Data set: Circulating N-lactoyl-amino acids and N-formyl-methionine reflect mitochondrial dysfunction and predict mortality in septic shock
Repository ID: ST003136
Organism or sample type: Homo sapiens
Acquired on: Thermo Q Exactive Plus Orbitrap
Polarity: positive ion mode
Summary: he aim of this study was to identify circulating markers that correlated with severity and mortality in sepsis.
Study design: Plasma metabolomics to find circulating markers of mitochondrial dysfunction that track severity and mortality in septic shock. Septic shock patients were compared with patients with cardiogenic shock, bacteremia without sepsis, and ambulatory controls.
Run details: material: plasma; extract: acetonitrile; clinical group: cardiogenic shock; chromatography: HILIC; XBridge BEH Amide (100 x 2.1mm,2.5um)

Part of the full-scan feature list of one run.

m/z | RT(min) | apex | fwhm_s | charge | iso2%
509.813 | 2.40 | 4.4e5 | 24 | 2 | -
482.324 | 2.40 | 4.3e5 | 24 | - | -
534.295 | 2.40 | 3.0e5 | 10 | 1 | -
151.061 | 2.40 | 2.8e5 | 11 | - | -
130.065 | 2.40 | 2.6e5 | 16 | - | -
482.360 | 2.40 | 2.3e5 | 23 | - | -
412.305 | 2.40 | 1.7e5 | 31 | 1 | -
553.839 | 2.40 | 1.4e5 | 24 | - | -
511.829 | 2.40 | 1.3e5 | 24 | - | -
416.315 | 2.40 | 1.1e5 | 29 | 1 | -
94.065 | 2.40 | 1.1e5 | 15 | - | -
191.022 | 2.40 | 8.9e4 | 12 | - | -
597.363 | 2.40 | 8.1e4 | 26 | 2 | -
575.852 | 2.40 | 7.5e4 | 25 | - | -
144.982 | 2.40 | 7.0e4 | 50 | - | -
524.274 | 2.40 | 6.6e4 | 10 | - | -
174.055 | 2.40 | 6.6e4 | 11 | - | -
339.133 | 2.40 | 6.6e4 | 9 | - | -
181.058 | 2.40 | 5.9e4 | 9 | - | -
165.102 | 2.40 | 5.0e4 | 7 | - | -
235.173 | 2.40 | 4.6e4 | 9 | - | -
550.243 | 2.40 | 4.6e4 | 16 | - | -
160.097 | 2.42 | 8.2e5 | 9 | 1 | -
478.292 | 2.42 | 6.9e5 | 27 | - | -
480.308 | 2.42 | 3.0e5 | 26 | - | -
454.292 | 2.42 | 2.6e5 | 27 | 1 | -
194.081 | 2.42 | 2.5e5 | 16 | - | -
274.183 | 2.42 | 1.7e5 | 21 | - | -
104.992 | 2.42 | 1.2e5 | 14 | - | -
137.046 | 2.42 | 9.3e4 | 7 | - | -
500.275 | 2.42 | 9.2e4 | 19 | - | -
319.128 | 2.42 | 9.2e4 | 14 | - | -
178.086 | 2.42 | 9.1e4 | 12 | - | -
199.094 | 2.42 | 8.0e4 | 11 | - | -
119.085 | 2.42 | 7.0e4 | 15 | - | -
251.077 | 2.42 | 6.9e4 | 7 | - | -
147.076 | 2.42 | 6.7e4 | 7 | - | -
504.307 | 2.42 | 6.0e4 | 10 | - | -
339.235 | 2.42 | 5.9e4 | 14 | - | -
250.045 | 2.42 | 5.6e4 | 7 | - | -
101.071 | 2.42 | 5.4e4 | 56 | - | -
162.055 | 2.42 | 4.8e4 | 14 | - | -
115.087 | 2.42 | 4.8e4 | 20 | - | -
193.097 | 2.42 | 4.4e4 | 7 | - | -
134.081 | 2.42 | 4.4e4 | 6 | - | -
855.542 | 2.42 | 4.2e4 | 5 | 3 | -
277.118 | 2.42 | 4.2e4 | 21 | - | -
148.075 | 2.42 | 4.2e4 | 12 | - | -
129.066 | 2.44 | 1.4e5 | 9 | - | -
182.078 | 2.44 | 1.3e5 | 11 | - | -
112.050 | 2.44 | 6.9e4 | 11 | - | -
168.065 | 2.44 | 6.4e4 | 11 | - | -
95.024 | 2.44 | 6.4e4 | 12 | - | -
150.055 | 2.44 | 6.1e4 | 14 | - | -
370.204 | 2.44 | 4.2e4 | 22 | - | -
145.097 | 2.46 | 9.3e4 | 11 | - | -
109.032 | 2.46 | 9.1e4 | 5 | - | -
129.102 | 2.48 | 4.6e4 | 10 | - | -
550.108 | 2.53 | 3.2e5 | 21 | 1 | -
314.225 | 2.53 | 8.7e4 | 20 | - | -
741.387 | 2.53 | 4.2e4 | 6 | - | -
302.232 | 2.55 | 5.3e5 | 21 | 1 | -
167.079 | 2.55 | 3.0e5 | 10 | 1 | -
336.216 | 2.55 | 7.3e4 | 24 | - | -
167.154 | 2.55 | 6.5e4 | 16 | - | -
312.217 | 2.59 | 8.6e5 | 22 | 1 | -
250.180 | 2.59 | 7.7e5 | 11 | 1 | -
386.290 | 2.59 | 4.9e5 | 30 | 1 | -
388.305 | 2.59 | 2.4e5 | 25 | 1 | -
384.274 | 2.59 | 1.9e5 | 31 | 1 | -
548.660 | 2.59 | 5.8e4 | 16 | 3 | -
102.066 | 2.61 | 7.7e5 | 11 | 1 | -
155.154 | 2.61 | 1.1e5 | 17 | - | -
140.082 | 2.61 | 6.5e4 | 16 | - | -
208.154 | 2.61 | 5.8e4 | 11 | - | -
122.069 | 2.61 | 5.0e4 | 7 | - | -
510.353 | 2.61 | 4.3e4 | 11 | - | -
86.060 | 2.63 | 5.2e5 | 15 | 1 | -
150.058 | 2.65 | 3.6e5 | 12 | - | -
533.325 | 2.65 | 1.5e5 | 30 | - | -
488.277 | 2.65 | 1.3e5 | 34 | 1 | -
330.227 | 2.65 | 1.2e5 | 21 | 1 | -
98.060 | 2.65 | 1.0e5 | 17 | - | -
188.014 | 2.65 | 7.4e4 | 9 | - | -
90.037 | 2.65 | 5.1e4 | 11 | - | -
180.088 | 2.65 | 4.2e4 | 11 | - | -
95.060 | 2.67 | 1.6e5 | 10 | - | -
85.028 | 2.67 | 1.0e5 | 5 | - | -
382.258 | 2.67 | 4.3e4 | 32 | - | -
167.093 | 2.69 | 3.5e5 | 14 | 1 | -
300.217 | 2.69 | 2.6e5 | 21 | 1 | -
211.119 | 2.69 | 1.1e5 | 11 | - | -
494.285 | 2.71 | 8.5e4 | 34 | - | -
529.028 | 2.71 | 5.6e4 | 33 | - | -
228.077 | 2.71 | 4.3e4 | 12 | - | -
267.077 | 2.73 | 9.4e4 | 12 | - | -
303.170 | 2.73 | 5.6e4 | 28 | - | -
142.061 | 2.77 | 2.7e5 | 11 | - | -
512.334 | 2.77 | 2.2e5 | 37 | 1 | -
235.119 | 2.77 | 1.5e5 | 12 | 1 | -
107.967 | 2.77 | 8.0e4 | 25 | - | -
245.095 | 2.77 | 7.9e4 | 14 | - | -
81.033 | 2.77 | 7.0e4 | 37 | - | -
128.953 | 2.77 | 5.7e4 | 14 | - | -
184.083 | 2.77 | 4.6e4 | 10 | - | -
507.047 | 2.77 | 4.3e4 | 35 | - | -
358.258 | 2.80 | 2.9e5 | 30 | 1 | -
146.081 | 2.80 | 2.6e5 | 10 | - | -
271.165 | 2.80 | 1.2e5 | 27 | 1 | -
524.073 | 2.80 | 9.3e4 | 33 | 1 | 43
248.168 | 2.80 | 7.6e4 | 20 | - | -
204.134 | 2.80 | 6.2e4 | 10 | - | -
195.076 | 2.80 | 5.3e4 | 26 | - | -
137.046 | 2.82 | 1.0e5 | 11 | - | -
85.028 | 2.82 | 9.8e4 | 16 | - | -
280.191 | 2.82 | 8.0e4 | 10 | - | -
361.277 | 2.82 | 5.8e4 | 27 | - | -
167.074 | 2.84 | 7.8e4 | 11 | - | -
212.103 | 2.84 | 7.4e4 | 11 | - | -
290.230 | 2.84 | 4.3e4 | 17 | - | -
433.314 | 2.88 | 3.2e5 | 34 | - | -
647.973 | 2.88 | 2.5e5 | 22 | 1 | -
293.241 | 2.88 | 1.6e5 | 21 | - | -
291.222 | 2.88 | 1.1e5 | 20 | - | -
251.075 | 2.88 | 7.3e4 | 7 | - | -
132.987 | 2.88 | 5.7e4 | 20 | - | -
173.103 | 2.88 | 5.2e4 | 11 | - | -
135.997 | 2.88 | 4.2e4 | 18 | - | -
414.300 | 2.90 | 7.6e5 | 34 | - | -
360.274 | 2.90 | 2.9e5 | 27 | - | -
585.268 | 2.90 | 2.5e5 | 21 | 1 | -
153.006 | 2.90 | 1.6e5 | 10 | - | -
240.003 | 2.90 | 1.4e5 | 19 | - | -
100.112 | 2.90 | 1.4e5 | 83 | - | -
430.264 | 2.90 | 1.1e5 | 20 | - | -
452.779 | 2.90 | 1.0e5 | 22 | - | -
425.069 | 2.90 | 9.1e4 | 21 | - | -
174.055 | 2.90 | 6.3e4 | 17 | - | -
150.128 | 2.90 | 4.7e4 | 17 | - | -
236.164 | 2.92 | 4.6e4 | 9 | - | -
105.033 | 2.94 | 1.0e6 | 23 | - | -
522.077 | 2.94 | 2.0e5 | 17 | 1 | -
408.251 | 2.94 | 4.9e4 | 23 | - | -
443.763 | 2.94 | 4.5e4 | 16 | - | -
180.065 | 2.96 | 1.0e6 | 22 | 1 | -
450.321 | 2.96 | 9.8e5 | 34 | 1 | 5
472.303 | 2.96 | 5.9e5 | 33 | 1 | -
402.233 | 2.96 | 4.0e5 | 13 | 1 | -
171.149 | 2.96 | 2.9e5 | 91 | - | -
415.303 | 2.96 | 2.2e5 | 34 | - | -
452.277 | 2.96 | 2.2e5 | 21 | 1 | -
407.188 | 2.96 | 7.5e4 | 15 | - | -
419.128 | 2.96 | 6.9e4 | 7 | - | -
510.304 | 2.96 | 6.4e4 | 15 | - | -
497.808 | 2.96 | 4.3e4 | 18 | - | -
265.116 | 2.96 | 4.2e4 | 38 | - | -
446.259 | 2.98 | 3.3e5 | 13 | 1 | -
385.206 | 2.98 | 8.2e4 | 13 | - | -
202.086 | 2.98 | 5.2e4 | 22 | - | -
430.766 | 2.98 | 5.0e4 | 20 | - | -
488.292 | 2.98 | 4.8e4 | 13 | - | -
496.303 | 3.00 | 9.4e5 | 18 | 2 | -
358.207 | 3.00 | 3.3e5 | 13 | 1 | -
112.050 | 3.00 | 3.2e5 | 13 | - | -
341.180 | 3.00 | 2.5e5 | 13 | 1 | -
490.285 | 3.00 | 2.2e5 | 13 | 1 | -
467.348 | 3.00 | 2.0e5 | 33 | 1 | -
363.162 | 3.00 | 1.5e5 | 13 | 1 | -
72.264 | 3.00 | 9.2e4 | 16 | - | -
532.318 | 3.00 | 8.0e4 | 16 | 2 | -
356.243 | 3.00 | 5.7e4 | 44 | - | -
974.573 | 3.00 | 4.8e4 | 22 | - | -
100.039 | 3.00 | 4.5e4 | 21 | - | -
286.103 | 3.02 | 7.4e5 | 11 | 1 | -
324.059 | 3.02 | 7.3e5 | 11 | 1 | 7
583.756 | 3.02 | 7.1e5 | 12 | 1 | -
321.059 | 3.02 | 6.5e5 | 11 | 1 | 6
581.239 | 3.02 | 6.2e5 | 19 | - | -
479.228 | 3.02 | 5.8e5 | 23 | 1 | 6
283.103 | 3.02 | 5.2e5 | 10 | 1 | -
474.290 | 3.02 | 5.1e5 | 18 | 2 | -
297.154 | 3.02 | 4.3e5 | 12 | 1 | -
141.138 | 3.02 | 4.3e5 | 10 | 1 | -
582.244 | 3.02 | 3.9e5 | 21 | - | -
319.136 | 3.02 | 3.8e5 | 12 | 1 | -
341.156 | 3.02 | 2.9e5 | 10 | - | -
136.062 | 3.02 | 2.5e5 | 13 | - | -
125.071 | 3.02 | 1.6e5 | 29 | - | -
477.213 | 3.02 | 1.3e5 | 18 | 1 | -
759.286 | 3.02 | 1.3e5 | 21 | 1 | -
72.320 | 3.02 | 1.2e5 | 6 | - | -
534.312 | 3.02 | 1.0e5 | 15 | - | -
542.807 | 3.02 | 9.5e4 | 12 | - | -
603.220 | 3.02 | 8.7e4 | 12 | 1 | -
293.147 | 3.02 | 7.8e4 | 28 | - | -
145.076 | 3.02 | 7.3e4 | 17 | - | -
587.182 | 3.02 | 6.8e4 | 6 | - | -
314.181 | 3.02 | 6.7e4 | 13 | - | -
465.776 | 3.02 | 6.4e4 | 18 | - | -
590.181 | 3.02 | 6.0e4 | 7 | - | -
434.317 | 3.02 | 5.6e4 | 33 | - | -
520.794 | 3.02 | 5.5e4 | 17 | - | -
578.338 | 3.02 | 5.5e4 | 13 | - | -
188.176 | 3.02 | 5.3e4 | 47 | - | -
346.112 | 3.02 | 5.1e4 | 10 | - | -
139.087 | 3.02 | 4.5e4 | 33 | - | -
605.236 | 3.04 | 2.3e5 | 13 | 1 | -
553.829 | 3.04 | 1.9e5 | 16 | 1 | -
202.180 | 3.04 | 1.5e5 | 8 | - | -
509.803 | 3.04 | 1.3e5 | 17 | - | -
526.264 | 3.04 | 1.3e5 | 37 | 1 | -
500.179 | 3.04 | 1.2e5 | 12 | 1 | -
687.226 | 3.04 | 9.9e4 | 10 | 1 | -
359.124 | 3.04 | 9.2e4 | 28 | - | -
295.107 | 3.04 | 9.2e4 | 16 | - | -
784.294 | 3.04 | 6.5e4 | 11 | 1 | -
550.794 | 3.04 | 4.8e4 | 13 | - | -
599.249 | 3.04 | 4.7e4 | 12 | - | -
430.161 | 3.04 | 4.6e4 | 15 | - | -
162.058 | 3.04 | 4.5e4 | 24 | - | -
531.816 | 3.06 | 1.7e5 | 14 | 1 | -
256.300 | 3.06 | 1.7e5 | 63 | 1 | -
564.820 | 3.06 | 1.4e5 | 14 | 2 | -
641.213 | 3.06 | 1.3e5 | 12 | 1 | -
616.833 | 3.06 | 1.2e5 | 10 | 2 | -
487.789 | 3.06 | 1.1e5 | 22 | - | -
279.131 | 3.06 | 1.1e5 | 8 | - | -
403.087 | 3.06 | 9.7e4 | 18 | - | -
246.108 | 3.06 | 9.0e4 | 8 | - | -
609.849 | 3.06 | 5.8e4 | 8 | - | -
386.124 | 3.06 | 5.1e4 | 20 | - | -
606.420 | 3.06 | 4.6e4 | 8 | - | -
216.123 | 3.06 | 4.3e4 | 7 | - | -
224.029 | 3.08 | 5.8e5 | 21 | 1 | -
122.081 | 3.08 | 2.5e5 | 46 | - | -
586.833 | 3.08 | 1.9e5 | 13 | 2 | -
257.149 | 3.08 | 1.4e5 | 10 | - | -
665.244 | 3.08 | 1.4e5 | 17 | 1 | -
74.766 | 3.08 | 1.4e5 | 6 | - | -
77.156 | 3.08 | 1.2e5 | 5 | - | -
594.820 | 3.08 | 9.8e4 | 13 | 2 | -
181.061 | 3.08 | 9.7e4 | 13 | - | -
308.183 | 3.08 | 8.0e4 | 7 | - | -
512.285 | 3.08 | 7.0e4 | 30 | - | -
174.998 | 3.08 | 6.5e4 | 14 | - | -
227.029 | 3.08 | 6.4e4 | 10 | - | -
284.116 | 3.08 | 6.1e4 | 28 | - | -
572.807 | 3.08 | 5.0e4 | 15 | 2 | -
606.318 | 3.08 | 4.8e4 | 7 | - | -
305.197 | 3.10 | 3.8e5 | 8 | 1 | -
269.126 | 3.10 | 2.2e5 | 6 | - | -
441.124 | 3.10 | 1.7e5 | 6 | - | -
104.992 | 3.10 | 1.3e5 | 12 | - | -
660.860 | 3.10 | 1.0e5 | 11 | 2 | -
285.100 | 3.10 | 8.3e4 | 5 | - | -
286.185 | 3.10 | 6.6e4 | 11 | - | -
127.061 | 3.10 | 4.2e4 | 6 | - | -
295.066 | 3.12 | 9.0e5 | 5 | - | -
138.043 | 3.12 | 2.8e5 | 5 | - | -
200.054 | 3.12 | 2.3e5 | 6 | - | -
181.009 | 3.12 | 2.2e5 | 5 | - | -
275.110 | 3.12 | 2.1e5 | 8 | - | -
174.102 | 3.12 | 1.4e5 | 6 | - | -
301.118 | 3.12 | 1.2e5 | 34 | - | -
682.872 | 3.12 | 9.5e4 | 8 | 1 | -
643.210 | 3.12 | 4.8e4 | 13 | - | -
190.050 | 3.14 | 4.0e5 | 25 | - | -
439.608 | 3.14 | 3.1e5 | 19 | - | -
118.065 | 3.14 | 2.9e5 | 23 | - | -
77.212 | 3.14 | 2.1e5 | 7 | - | -
638.846 | 3.14 | 1.1e5 | 11 | 2 | -
440.277 | 3.14 | 8.0e4 | 12 | - | -
704.885 | 3.14 | 6.7e4 | 6 | - | -
274.201 | 3.16 | 3.8e5 | 14 | - | -
630.860 | 3.16 | 3.1e5 | 13 | 2 | -
273.084 | 3.16 | 2.9e5 | 6 | - | -
575.843 | 3.16 | 1.8e5 | 25 | - | -
79.657 | 3.16 | 1.5e5 | 12 | - | -
479.201 | 3.16 | 1.4e5 | 6 | - | -
72.376 | 3.16 | 1.0e5 | 11 | - | -
77.267 | 3.16 | 9.4e4 | 5 | - | -
641.307 | 3.16 | 8.1e4 | 6 | - | -
448.942 | 3.16 | 7.6e4 | 6 | - | -
175.053 | 3.16 | 7.3e4 | 13 | - | -
113.034 | 3.18 | 9.7e5 | 7 | - | -
454.617 | 3.18 | 4.6e5 | 18 | - | -
257.113 | 3.18 | 4.3e5 | 11 | - | -
585.860 | 3.18 | 4.2e5 | 19 | - | -
80.948 | 3.18 | 3.5e5 | 9 | - | -
652.873 | 3.18 | 3.3e5 | 13 | 2 | -
396.162 | 3.18 | 3.1e5 | 5 | - | -
72.320 | 3.18 | 3.1e5 | 13 | - | -
608.846 | 3.18 | 2.8e5 | 13 | 2 | -
696.313 | 3.18 | 1.9e5 | 8 | - | -
597.855 | 3.18 | 1.7e5 | 13 | 2 | -
251.102 | 3.18 | 1.7e5 | 6 | - | -
664.398 | 3.18 | 1.6e5 | 11 | - | -
253.128 | 3.18 | 1.5e5 | 8 | - | -
96.922 | 3.18 | 1.4e5 | 15 | - | -
138.055 | 3.18 | 1.2e5 | 5 | - | -
765.333 | 3.18 | 1.2e5 | 9 | - | -
692.405 | 3.18 | 9.0e4 | 7 | - | -
74.710 | 3.20 | 5.9e5 | 12 | - | -
72.264 | 3.20 | 5.6e5 | 14 | - | -
77.156 | 3.20 | 4.6e5 | 9 | - | -
674.885 | 3.20 | 3.7e5 | 9 | 2 | -
696.898 | 3.20 | 3.6e5 | 15 | 2 | -
360.202 | 3.20 | 3.2e5 | 7 | - | -
79.602 | 3.20 | 3.0e5 | 7 | - | -
74.766 | 3.20 | 3.0e5 | 12 | - | -
86.070 | 3.20 | 2.4e5 | 8 | - | -
193.162 | 3.20 | 2.3e5 | 6 | - | -
619.869 | 3.20 | 1.8e5 | 13 | - | -
177.074 | 3.20 | 1.8e5 | 8 | - | -
499.647 | 3.20 | 1.7e5 | 7 | - | -
77.268 | 3.20 | 1.3e5 | 8 | - | -
82.945 | 3.20 | 1.3e5 | 5 | - | -
114.079 | 3.22 | 9.9e5 | 9 | - | -
370.171 | 3.22 | 5.5e5 | 7 | - | -
492.634 | 3.22 | 4.5e5 | 15 | 3 | -
82.048 | 3.22 | 2.4e5 | 6 | - | -
172.119 | 3.24 | 1.0e6 | 10 | - | -
114.075 | 3.24 | 9.6e5 | 7 | - | -
114.084 | 3.24 | 7.8e5 | 15 | - | -
152.022 | 3.24 | 6.9e5 | 9 | - | -
248.164 | 3.24 | 5.6e5 | 6 | - | -
307.065 | 3.24 | 5.5e5 | 7 | - | -
463.283 | 3.24 | 3.6e5 | 10 | 3 | -
454.952 | 3.24 | 3.5e5 | 13 | - | -
77.212 | 3.24 | 3.1e5 | 7 | - | -
79.658 | 3.24 | 2.8e5 | 12 | - | -
676.397 | 3.24 | 2.3e5 | 8 | - | -
663.894 | 3.24 | 2.2e5 | 13 | - | -
71.048 | 3.24 | 1.5e5 | 9 | - | -
258.108 | 3.24 | 1.4e5 | 13 | - | -
84.549 | 3.24 | 9.1e4 | 13 | - | -
739.951 | 3.26 | 8.9e5 | 15 | - | -
454.283 | 3.26 | 8.2e5 | 14 | - | -
786.463 | 3.26 | 6.6e5 | 8 | 2 | -
742.436 | 3.26 | 5.7e5 | 7 | 2 | -
764.449 | 3.26 | 5.0e5 | 8 | 2 | -
86.071 | 3.26 | 4.5e5 | 10 | - | -
698.912 | 3.26 | 3.7e5 | 6 | - | -
698.409 | 3.26 | 2.5e5 | 7 | - | -
194.006 | 3.26 | 1.9e5 | 7 | - | -
420.124 | 3.26 | 1.8e5 | 5 | - | -
79.713 | 3.26 | 1.4e5 | 14 | - | -
697.901 | 3.26 | 1.3e5 | 14 | - | -
82.159 | 3.26 | 7.1e4 | 16 | - | -
808.476 | 3.28 | 4.8e5 | 8 | 2 | -
477.958 | 3.28 | 4.4e5 | 10 | 3 | -
371.166 | 3.28 | 4.3e5 | 7 | - | -
720.423 | 3.28 | 4.1e5 | 12 | 2 | -
82.048 | 3.28 | 2.8e5 | 11 | - | -
155.093 | 3.28 | 2.6e5 | 12 | - | -
685.905 | 3.28 | 2.1e5 | 8 | - | -
642.384 | 3.28 | 2.0e5 | 18 | - | -
84.549 | 3.28 | 1.7e5 | 9 | - | -
84.493 | 3.28 | 1.4e5 | 8 | - | -
493.303 | 3.28 | 1.2e5 | 20 | - | -
339.140 | 3.30 | 8.4e5 | 10 | - | -
226.082 | 3.30 | 6.4e5 | 12 | 1 | -
77.156 | 3.30 | 3.9e5 | 8 | - | -
79.602 | 3.30 | 3.6e5 | 11 | - | -
696.426 | 3.30 | 3.1e5 | 15 | - | -
852.501 | 3.30 | 3.1e5 | 5 | - | -
99.042 | 3.30 | 3.0e5 | 12 | - | -
740.453 | 3.30 | 2.9e5 | 15 | - | -
478.962 | 3.30 | 1.5e5 | 9 | - | -
112.050 | 3.32 | 5.1e5 | 13 | - | -
830.488 | 3.32 | 2.8e5 | 9 | 2 | -
514.322 | 3.32 | 2.6e5 | 9 | - | -
82.103 | 3.32 | 2.4e5 | 12 | - | -
302.196 | 3.32 | 2.1e5 | 12 | - | -
489.936 | 3.32 | 1.7e5 | 14 | - | -
86.939 | 3.32 | 1.3e5 | 9 | - | -
551.669 | 3.32 | 1.1e5 | 18 | 3 | -
507.309 | 3.33 | 4.0e5 | 16 | 3 | -
521.984 | 3.33 | 3.6e5 | 12 | 3 | -
718.440 | 3.33 | 3.4e5 | 12 | - | -
740.924 | 3.33 | 3.1e5 | 14 | 2 | -
718.911 | 3.33 | 2.9e5 | 15 | 2 | -
279.131 | 3.33 | 2.5e5 | 6 | - | -
74.710 | 3.33 | 2.4e5 | 6 | - | -
641.882 | 3.33 | 2.0e5 | 14 | - | -
762.938 | 3.33 | 1.9e5 | 6 | 2 | -
102.066 | 3.33 | 1.9e5 | 13 | - | -
850.017 | 3.33 | 1.6e5 | 11 | - | -
784.951 | 3.33 | 1.6e5 | 14 | - | -
536.996 | 3.33 | 1.6e5 | 13 | - | -
425.188 | 3.33 | 1.5e5 | 6 | - | -
391.284 | 3.33 | 1.3e5 | 104 | - | -
84.605 | 3.33 | 8.3e4 | 8 | - | -
114.080 | 3.35 | 1.0e6 | 5 | - | -
848.512 | 3.35 | 7.0e5 | 17 | 2 | -
80.049 | 3.35 | 5.6e5 | 14 | - | -
255.145 | 3.35 | 5.1e5 | 7 | - | -
871.529 | 3.35 | 2.5e5 | 17 | - | -
127.123 | 3.37 | 4.5e5 | 6 | - | -
284.185 | 3.37 | 3.5e5 | 12 | - | -
